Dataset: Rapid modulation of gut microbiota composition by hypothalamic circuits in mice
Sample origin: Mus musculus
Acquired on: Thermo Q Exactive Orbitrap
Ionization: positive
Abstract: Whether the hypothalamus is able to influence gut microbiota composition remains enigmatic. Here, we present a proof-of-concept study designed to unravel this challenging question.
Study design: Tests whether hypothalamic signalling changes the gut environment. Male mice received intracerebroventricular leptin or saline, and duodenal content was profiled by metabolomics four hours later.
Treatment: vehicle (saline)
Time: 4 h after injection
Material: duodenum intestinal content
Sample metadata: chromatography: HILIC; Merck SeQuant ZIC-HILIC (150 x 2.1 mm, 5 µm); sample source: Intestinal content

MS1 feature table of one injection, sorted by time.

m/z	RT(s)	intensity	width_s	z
64.0159	313	2.5e5	71	-
107.0917	313	2.1e5	13	-
85.0245	313	2.0e5	16	-
777.3936	313	1.8e5	23	1
150.1276	313	1.3e5	19	-
82.0525	313	9.8e4	19	-
107.0603	313	5.5e4	42	-
152.0582	313	4.5e4	72	-
83.0737	313	3.4e4	29	-
412.3416	316	1.1e6	13	1
410.2893	316	9.2e5	10	1
84.0574	316	7.3e5	71	-
100.0839	316	5.1e5	10	-
196.1695	316	2.4e5	16	-
174.1488	316	1.9e5	13	-
277.1543	316	1.8e5	13	-
664.3361	316	1.2e5	32	-
69.0680	316	1.1e5	13	-
131.0815	316	6.3e4	26	-
460.3771	316	5.8e4	49	-
112.0869	316	4.4e4	49	-
85.0273	319	9.4e5	19	-
384.3114	319	4.5e5	13	-
201.1133	319	3.6e5	13	-
420.3099	319	3.0e5	13	-
210.1235	319	1.3e5	16	-
284.2943	319	1.1e5	16	-
60.0793	319	1.1e5	23	-
162.1487	319	9.0e4	19	-
176.1136	319	6.3e4	61	-
175.0712	319	6.1e4	16	-
117.0658	319	5.7e4	29	-
392.2791	323	4.5e5	13	-
124.1121	323	3.0e5	16	-
158.1175	323	1.7e5	16	-
149.1073	323	6.5e4	10	-
226.1646	323	4.1e4	29	-
358.2948	326	1.4e6	13	1
180.1018	326	1.4e6	13	1
356.2791	326	1.1e6	13	1
